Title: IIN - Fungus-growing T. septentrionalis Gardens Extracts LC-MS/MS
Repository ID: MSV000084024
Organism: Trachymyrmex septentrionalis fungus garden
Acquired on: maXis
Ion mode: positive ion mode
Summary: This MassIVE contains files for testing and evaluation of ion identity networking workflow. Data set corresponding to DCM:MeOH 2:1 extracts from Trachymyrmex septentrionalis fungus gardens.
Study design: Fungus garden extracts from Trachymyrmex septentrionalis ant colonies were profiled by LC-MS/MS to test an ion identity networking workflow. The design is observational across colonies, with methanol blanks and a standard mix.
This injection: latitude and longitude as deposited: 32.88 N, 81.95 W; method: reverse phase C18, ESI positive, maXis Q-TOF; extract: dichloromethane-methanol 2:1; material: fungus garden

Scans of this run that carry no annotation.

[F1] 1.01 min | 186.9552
BIG PEAKS: 100.9311,113.9638,118.9426,136.9542
MID-SIZE PEAKS: 97.9691,100.9507,101.9651,107.9528,114.9712,116.9732,117.9348,118.9675,119.9758,128.9431,161.9679,162.9116,178.9261,181.9483
SMALL PEAKS: 104.9279,125.9623,128.8908,131.9695

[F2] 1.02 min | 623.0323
BIG PEAKS: 475.9846,477.9856,540.0040,623.0320
MID-SIZE PEAKS: 331.9557,351.9563,393.9677,413.9798,415.9759,455.9907,457.9793,558.0151
SMALL PEAKS: 204.9698,229.9111,268.9863,291.9372,333.9515,349.9590,391.9763,411.9861,435.9942,540.9993

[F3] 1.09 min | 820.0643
BIG PEAKS: 199.0509
MID-SIZE PEAKS: 196.0965,622.0409
SMALL PEAKS: 195.0957,199.0820,201.0431,250.9484,407.0081,445.0198,465.7370,479.1063,531.8881,535.7023,593.0073,644.0275,667.0391,677.9866,740.1584

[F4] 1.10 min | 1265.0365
BIG PEAKS: 644.0119
MID-SIZE PEAKS: 199.0494,644.0611
SMALL PEAKS: 138.9105,269.3370,474.9685,565.5994,602.8926,604.7387,645.0201,734.8651,782.3170,904.0830,927.4332,1164.6322

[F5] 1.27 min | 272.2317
BIG PEAKS: 100.1106,209.1667,227.1741
MID-SIZE PEAKS: 127.0882,139.0943,145.0609,155.9140,197.1366,228.1708
SMALL PEAKS: 96.8770,158.9220,169.1040,195.0331,228.0433,232.9276,255.0964

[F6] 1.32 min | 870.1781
BIG PEAKS: 249.1591
MID-SIZE PEAKS: 250.1578,251.1285
SMALL PEAKS: 243.0694,509.1835,622.0238,644.0216,645.0332,695.0845

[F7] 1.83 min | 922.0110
BIG PEAKS: 226.8722,233.0762,261.9412,301.1403,302.9861,319.1208,366.9081,404.9027,540.0886,595.9244,613.1969,631.7217,644.0231,654.7734,657.2075,659.9749,665.9697,678.0121,716.7191,724.6863,789.9711,797.1945

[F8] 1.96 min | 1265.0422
BIG PEAKS: 644.0067
MID-SIZE PEAKS: 174.0397,301.2195,630.1243,645.0121,848.8556
SMALL PEAKS: 458.7696,642.2528,642.5020,650.8848,679.8871,685.1232,710.3176,875.2353,1045.5461,1193.6296

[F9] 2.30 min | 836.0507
BIG PEAKS: 215.0258,216.0298
MID-SIZE PEAKS: 217.0219,217.0702,328.0294,586.9131
SMALL PEAKS: 248.0422,252.8951,324.8868,337.8158,388.8753,413.1444,508.7620,512.8499,540.2881,559.0299,594.2863,622.0146,646.8066,684.8601,695.9441,729.7962

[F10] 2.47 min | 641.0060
BIG PEAKS: 339.2289,390.8266,416.0313,477.9065,533.0711,578.1719,601.9838,602.0189,608.9805
MID-SIZE PEAKS: 382.9765,517.9987

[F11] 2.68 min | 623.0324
BIG PEAKS: 477.9900,540.0068,623.0302
MID-SIZE PEAKS: 331.9541,393.9736,413.9797,415.9734,455.9847,475.9962,541.0100,558.0151
SMALL PEAKS: 125.9914,274.9306,287.9464,289.9440,291.9362,311.9466,349.9642,351.9553,373.9649,457.9814,559.0185

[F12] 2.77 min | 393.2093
BIG PEAKS: 393.2090
MID-SIZE PEAKS: 105.0815,177.0729,230.0123,307.9633
SMALL PEAKS: 148.8930,149.0232,150.0292,237.1038,242.0829,243.0809,245.0477,257.1066,262.9775,264.9583,274.9273,283.1059,314.8144,329.1833,340.8640,345.1417

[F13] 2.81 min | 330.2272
BIG PEAKS: 116.1049
MID-SIZE PEAKS: 99.0392,105.0340,115.0339,127.0280,127.0768,167.0366,183.0163,187.1111,193.1029,235.8441,253.1056,256.0238,320.8141,330.2248
SMALL PEAKS: 142.1307,149.0614,189.0863,229.0758,255.0846,287.9452

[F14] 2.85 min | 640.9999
BIG PEAKS: 325.2223,355.9521,373.8705,375.2260,411.1101,431.1157,439.0618,446.0037,455.9724,473.9192,504.0388,516.0786,548.8200,583.0317,602.0175

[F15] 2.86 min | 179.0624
BIG PEAKS: 136.0218,164.0418,179.0635
MID-SIZE PEAKS: 135.0135,165.0438
SMALL PEAKS: 95.0670,96.0012,108.0021,109.0110,110.9978,121.0804,123.0122,127.9911,131.9954,137.0210,151.0040,163.0300,163.9098,164.1150,166.0466,177.0584

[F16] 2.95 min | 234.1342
BIG PEAKS: 155.0681,173.0836
MID-SIZE PEAKS: 101.0557,111.0442,113.0612,127.0744,146.0710,151.0298,154.0494,156.0683,159.0311,159.0597,172.0722,174.1048,180.9824,215.0376,217.0925
SMALL PEAKS: 139.9913

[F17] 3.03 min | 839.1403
BIG PEAKS: 218.1131,644.0233
MID-SIZE PEAKS: 219.1236,296.1752,301.0124,322.9674,396.9241,402.8263,421.8307,506.9846,526.8499,530.9798,559.0544,646.0287,649.0358,688.2401,698.6795,719.2194,818.0517
SMALL PEAKS: 220.1029,624.9622,626.1332

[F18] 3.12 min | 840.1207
BIG PEAKS: 644.0047
MID-SIZE PEAKS: 218.1152,219.0969,370.9007,391.0766,451.1241,518.9099,563.1564,568.0278,571.2147,612.2031,624.5433,645.0067
SMALL PEAKS: 223.1330,351.0743,510.9399,546.0601,570.0165,595.1251,689.0213,689.7954,723.1658

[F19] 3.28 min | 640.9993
BIG PEAKS: 222.0757,226.2147,282.9173,289.0602,325.1196,326.1797,363.0914,392.8826,396.1855,407.0954,438.2787,453.0182,457.1752,464.0789,470.7414,471.1404,506.0313,510.1310,512.0823,557.4407,569.2523,602.0042

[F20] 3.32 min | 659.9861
BIG PEAKS: 657.3674,658.3741
MID-SIZE PEAKS: 454.1650,602.0120,640.9560
SMALL PEAKS: 175.0318,287.0999,336.0779,369.1469,382.1442,397.1581,398.0615,398.1276,428.9875,461.0685,479.2118,490.1131,493.0096,495.8691,518.0421,547.3223,562.0162

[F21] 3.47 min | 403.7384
BIG PEAKS: 133.0851,144.0798,335.0498
MID-SIZE PEAKS: 131.0676,161.0586,174.1292,177.1087,177.1470,203.0231,210.0456,221.1145,251.0849,257.1486,261.0400,262.0893,300.1266,303.0060,309.1198,381.1892,387.0673,393.1990,402.1705

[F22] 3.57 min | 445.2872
BIG PEAKS: 133.0861,177.1118
MID-SIZE PEAKS: 124.0836,134.0894,189.0396,199.1200,221.1365,222.1539,229.2525,233.0625,236.1241,245.0746,271.0630,276.9813,284.1310,323.0851,357.0620,377.2377,417.0191,437.0534,442.1042,443.2348

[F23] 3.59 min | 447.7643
BIG PEAKS: 115.0745,117.0893,122.0648,133.0816,155.0979,166.0880,177.1115,240.1107,244.1309,253.0788,261.1260,286.1924,303.1419,306.1525,309.1880,320.0822,349.1863,371.9993
MID-SIZE PEAKS: 267.0704,267.1407,365.2423,395.9639

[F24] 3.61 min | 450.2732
BIG PEAKS: 133.0883,177.1107
MID-SIZE PEAKS: 102.0716,107.1005,113.0595,179.1212,187.0535,233.0692,239.1393,247.0804,248.1369,275.0375,275.0568,288.0610,299.0661,320.0872,323.1247,363.1350,365.0996,393.2461,402.0840,416.7265

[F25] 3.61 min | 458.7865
BIG PEAKS: 133.0842,177.1113
MID-SIZE PEAKS: 124.0762,136.0840,146.0953,178.1117,189.1582,208.0606,221.1398,245.0098,280.9447,286.9642,303.1086,309.9662,320.1186,322.2163,323.1907,350.9689,381.1072,386.1510,415.1881
SMALL PEAKS: 321.9741

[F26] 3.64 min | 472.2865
BIG PEAKS: 124.0817,133.0847,177.1133
MID-SIZE PEAKS: 102.0676,131.0700,151.0879,155.0997,175.0935,199.0929,205.0098,239.1523,248.1016,260.0012,321.1296,332.2167,347.1408,373.1607,389.2038,410.1700,433.2137,434.1896,469.2656

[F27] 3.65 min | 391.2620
BIG PEAKS: 266.2468,267.2491
MID-SIZE PEAKS: 97.0980,120.0907,149.0253,192.1010,265.2566,266.1619,273.2011,329.2421
SMALL PEAKS: 207.0341,207.0704,209.1943,219.0748,225.0363,232.1057,247.1294,281.1145,321.9011,331.0132,359.1656,389.2971

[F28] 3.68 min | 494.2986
BIG PEAKS: 133.0848,177.1098
MID-SIZE PEAKS: 103.0365,146.0935,156.0623,219.0792,220.1313,221.1365,239.1503,273.0452,303.1351,313.2200,337.0937,358.0913,382.2008,401.2606,406.1167,410.1700,411.0318,415.1261,463.0611,492.7410

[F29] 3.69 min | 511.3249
BIG PEAKS: 133.0856,177.1123,221.1300,309.1847
MID-SIZE PEAKS: 124.0805,133.1179,155.0941,168.1073,172.0976,178.1166,222.1491,233.0734,243.1525,277.0891,294.2182,300.9359,307.0606,316.0869,317.9765,385.1664,413.1862,509.3088

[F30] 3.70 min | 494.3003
BIG PEAKS: 133.0872
MID-SIZE PEAKS: 102.0640,117.0905,124.0810,134.0907,155.0955,159.1131,177.1134,184.0739,191.0544,199.0356,218.1074,225.0825,267.1504,319.1753,331.1249,361.9601,370.0584,372.0832,394.1135,437.1994,471.4868

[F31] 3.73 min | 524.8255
BIG PEAKS: 133.0844,177.1120
MID-SIZE PEAKS: 102.0659,103.0751,111.0718,136.0727,137.0603,144.0772,146.0870,155.0971,190.1241,261.0616,266.0700,333.0595,345.0080,375.2315,425.1782,458.1647
SMALL PEAKS: 175.1098,313.2081,332.0961,352.8986

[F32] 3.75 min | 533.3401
BIG PEAKS: 133.0839,177.1126
MID-SIZE PEAKS: 111.0738,131.0691,146.0910,163.1077,168.1060,191.0440,211.0955,221.1352,229.1053,243.1516,288.1071,292.0501,299.0457,305.1612,320.9265,337.1659,339.2176,343.1302,348.1386,353.2603

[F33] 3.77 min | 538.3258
BIG PEAKS: 133.0839,177.1103
MID-SIZE PEAKS: 102.0713,124.0799,155.0990,193.0168,203.0669,231.0296,253.0642,261.0532,356.0743,383.9572,405.0907,425.1450,457.3057,493.7620,514.7311,535.7864
SMALL PEAKS: 134.0870,414.2328,415.2988,439.2573

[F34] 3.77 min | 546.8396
BIG PEAKS: 133.0868,177.1090
MID-SIZE PEAKS: 166.0925,190.1159,221.1398,335.0397
SMALL PEAKS: 131.0685,134.0909,151.0703,176.1037,188.1050,222.1377,243.1196,249.1436,265.1653,317.0025,356.9515,363.1324,489.1314,525.2679,544.2572,545.2838

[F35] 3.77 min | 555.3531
BIG PEAKS: 133.0855
MID-SIZE PEAKS: 131.0774,144.0751,177.1088,221.1401,285.1754,357.2221
SMALL PEAKS: 166.0835,195.1222,208.1124,239.1416,244.0996,254.1421,261.1235,265.1445,283.1766,284.0556,293.1916,337.1063,359.0815,366.2399,551.3101

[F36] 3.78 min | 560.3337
BIG PEAKS: 133.0843
MID-SIZE PEAKS: 114.0708,144.0771,175.1002,177.1118
SMALL PEAKS: 102.0678,117.0894,133.1253,155.0936,159.0896,161.0955,217.1027,240.1154,283.0526,305.1541,317.0901,321.8711,323.0568,327.2086,337.1004,527.1285,558.2228

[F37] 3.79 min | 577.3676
BIG PEAKS: 133.0842,177.1129
MID-SIZE PEAKS: 124.0776,131.0697,199.1252,221.1390
SMALL PEAKS: 122.0633,155.0991,178.1168,199.0886,243.1411,265.1649,283.1827,316.0495,338.9421,352.9904,395.2371,439.9477,512.0342,525.3149,549.3138,557.2138

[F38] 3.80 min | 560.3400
BIG PEAKS: 133.0859
MID-SIZE PEAKS: 102.0666,124.0801,137.0257,144.0711,155.0981,174.0714,175.1002,177.1185,177.1520,377.2808
SMALL PEAKS: 134.0871,147.0732,158.0602,217.0455,219.1685,221.1472,304.1522,408.1594,441.0009,501.1584,528.2473

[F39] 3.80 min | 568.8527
BIG PEAKS: 133.0856,177.1118
MID-SIZE PEAKS: 146.1029,221.1437,222.1372,265.2146,277.0199,283.1822,296.1942,446.1173,464.0315,533.2471
SMALL PEAKS: 118.9928,131.0646,137.0939,155.0997,191.1100,199.1218,210.1225,249.0726,327.2076,431.0451

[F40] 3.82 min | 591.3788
BIG PEAKS: 133.0849,177.1149
MID-SIZE PEAKS: 102.0685,118.0957,157.0876,175.0957,190.1242,221.1406,252.0500,265.1625,480.2635
SMALL PEAKS: 131.0664,188.1014,199.1300,201.1153,220.0085,328.2153,357.1755,394.1083,446.0757,568.2836,588.1889

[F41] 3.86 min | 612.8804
BIG PEAKS: 133.0860,177.1102
MID-SIZE PEAKS: 102.0644,144.0777,155.0962,157.0809,166.0862,175.0963,178.1170,219.1184,221.1338,265.1559,287.0490,309.1998,341.0157,353.2361,419.1652,497.2053,536.1223,536.1519
SMALL PEAKS: 147.0480,221.1686

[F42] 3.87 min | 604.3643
BIG PEAKS: 131.0677,133.0854,133.1223,144.0750,177.1152,203.1219,219.1173,221.1380,269.0470,299.0804,327.1187,413.2589,527.1759,602.3395
MID-SIZE PEAKS: 117.0950,133.1463,161.1165,210.1119,233.0624,331.0498,345.0917,356.4254

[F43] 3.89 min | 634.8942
BIG PEAKS: 133.0835,177.1095
MID-SIZE PEAKS: 221.1409
SMALL PEAKS: 102.0661,113.0543,117.0953,124.0755,131.0701,134.0869,135.0933,155.1001,159.1057,168.1055,203.1095,239.1504,265.1828,328.2028,359.0793,470.3194,505.1833,516.9489,584.7394

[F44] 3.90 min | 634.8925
BIG PEAKS: 133.0853,177.1096
MID-SIZE PEAKS: 131.0690,167.0775,168.1074,209.0737,221.1396,238.1068,261.0637,282.2020,327.2057,359.0450,363.2138,390.1423,391.0668,405.1669,407.1935,408.0870,443.2813,473.1526,571.9072,633.3374

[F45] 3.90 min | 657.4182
BIG PEAKS: 133.0844,177.1140
MID-SIZE PEAKS: 118.0916,124.0790,131.0693,136.0736,145.0461,147.0510,155.0927,178.1142,219.1167,221.1383,265.1608,397.2460,418.1699,437.2297,496.1410,567.1179,597.2597,625.3849,627.3414,635.3834

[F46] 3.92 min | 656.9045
BIG PEAKS: 133.0860,166.0899,177.1122,221.1306
MID-SIZE PEAKS: 117.0516,131.0686,144.0732,155.1022,156.1039,167.0946,168.1111,199.1264,222.1416,232.1272,239.1609,265.1649,295.0381,433.0272,494.8142,563.9659,644.3704,648.8988

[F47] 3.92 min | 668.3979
BIG PEAKS: 622.0288
MID-SIZE PEAKS: 623.0306
SMALL PEAKS: 133.0844,177.1123

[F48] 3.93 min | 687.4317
BIG PEAKS: 102.0692,133.0858,175.0939,177.1092,199.1259,221.1362
MID-SIZE PEAKS: 124.0839,164.1078,178.1208,219.1228,263.1479,265.1647,309.1845,311.2102,363.2288,397.2397,485.2852,542.1830,658.0033,658.3815,671.4157,678.9155

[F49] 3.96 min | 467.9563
BIG PEAKS: 133.0836,177.1096
MID-SIZE PEAKS: 124.0835,131.0562,134.0875,144.0772,159.0983,175.0967,225.1656,251.0746,285.0073,289.1470,305.1618,339.6695,363.1552,388.2277,393.2118,394.0891,407.0981,413.2417,418.2207,437.2320

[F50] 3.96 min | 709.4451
BIG PEAKS: 131.0692,133.0879,155.0994,177.1094,243.1459
MID-SIZE PEAKS: 133.1553,148.0470,175.0928,188.0995,203.1234,210.1116,219.1297,232.1421,254.1534,283.1671,309.1850,441.2776,459.2877,540.3170,551.2897,622.0307,703.4080

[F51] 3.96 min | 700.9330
BIG PEAKS: 133.0838,177.1145,644.0121
MID-SIZE PEAKS: 102.0666,155.0940,161.1186,178.1171,219.1190,221.1365,265.1613,397.2514,581.9564
SMALL PEAKS: 131.0691,184.8956,274.1907,298.1746,331.1306,397.2880,468.0656,635.3991,645.0122,661.3820

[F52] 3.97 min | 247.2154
BIG PEAKS: 165.1393,247.2166
MID-SIZE PEAKS: 166.1460
SMALL PEAKS: 132.0211,147.0148,157.0193,166.1920,174.0158,180.1009,185.0691,245.1496

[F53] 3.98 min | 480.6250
BIG PEAKS: 133.0836,177.1103
MID-SIZE PEAKS: 102.0699,124.0770,144.0760,166.0841,186.0516,198.0969,205.0844,232.1369,242.0210,245.0497,251.0856,325.1921,433.1780,460.2952
SMALL PEAKS: 205.0075,221.1368,283.1699,368.2010,396.2647,436.2713

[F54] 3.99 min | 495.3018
BIG PEAKS: 133.0862,177.1103
MID-SIZE PEAKS: 221.1349,232.1223
SMALL PEAKS: 102.0677,117.0903,137.0582,137.0941,139.0500,175.0813,178.1175,235.1528,249.1209,254.1409,260.1060,277.1042,283.1782,287.1385,298.0060,309.1924,435.2402,463.2457

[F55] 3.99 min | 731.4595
BIG PEAKS: 133.0856,177.1105
MID-SIZE PEAKS: 145.0644,155.0976,157.0690,207.0288,216.9033,221.1323,222.1245,240.1831,263.1532,283.1676,283.1859,306.9041,309.1905,310.1983,317.7040,347.1131,390.1727,542.2852,567.0758,593.9523

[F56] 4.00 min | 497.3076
BIG PEAKS: 133.0856,177.1105
MID-SIZE PEAKS: 102.0719,134.0853,146.0943,166.0870,168.1053,222.0758,256.0905,266.0652,287.1552,421.2206,476.3309,481.2678
SMALL PEAKS: 103.0381,249.1092,305.1601,323.1057,347.1745,375.9660,449.7376,483.2019

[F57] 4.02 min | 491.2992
BIG PEAKS: 102.0667,133.0853
MID-SIZE PEAKS: 113.0630,115.0729,130.0736,134.0874,140.0709,146.0935,158.0753,159.0824,160.0390,178.1105,201.0003,240.1502,252.1489,259.1515,265.1626,266.1582,343.1293,402.1048
SMALL PEAKS: 97.0662,135.0967

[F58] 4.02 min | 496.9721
BIG PEAKS: 133.0850,177.1119
MID-SIZE PEAKS: 103.0365,117.0960,118.1476,148.0802,156.0157,161.1329,221.1425,240.1123,294.1576,305.1474,332.0692,339.1061,342.0655,351.0927,387.2767,404.2068,406.0913,415.1016,435.2325,465.1534

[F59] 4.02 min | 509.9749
BIG PEAKS: 133.0855,134.0880,166.0908,177.1143,221.1368
MID-SIZE PEAKS: 130.0455,144.0787,167.0875,169.1271,196.0928,211.9683,240.0833,240.1142,245.1317,248.9374,305.1609,331.1796,339.0678,377.2653,393.2041,407.0327,481.2599

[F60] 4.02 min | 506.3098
BIG PEAKS: 124.0776,133.0837,177.1093
MID-SIZE PEAKS: 134.0928,146.0920,166.0905,168.1064,178.1151,189.1223,196.0804,211.1091,212.1148,215.1477,221.1320,259.0956,265.1599,318.2607,337.2270,393.2301,425.7190,437.2414,488.2532

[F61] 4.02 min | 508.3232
BIG PEAKS: 133.0846,177.1087
MID-SIZE PEAKS: 99.0456,109.1023,124.0793,134.0943,144.0789,146.0947,149.0916,159.0988,174.0469,175.0981,190.0908,210.1198,212.1283,225.0999,229.0730,239.1386,277.0835,349.1729,435.2383,450.2035

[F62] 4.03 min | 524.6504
BIG PEAKS: 133.0839,166.0883,177.1102
MID-SIZE PEAKS: 131.0723,144.0771,144.1134,146.0689,149.1322,155.1005,159.1042,168.1041,189.1299,199.0945,221.1352,234.0801,265.1578,283.1631,313.0694,419.2159,469.3359,471.7396,485.2123

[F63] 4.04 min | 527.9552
BIG PEAKS: 527.9573
MID-SIZE PEAKS: 102.0673,133.0825,146.0905,166.0905,177.1103,525.9406,526.2924
SMALL PEAKS: 134.0936,144.0758,151.0108,160.1006,178.1162,179.0923,185.1191,187.1387,221.1317,232.1264,243.1126,358.1834,371.2331,373.0474
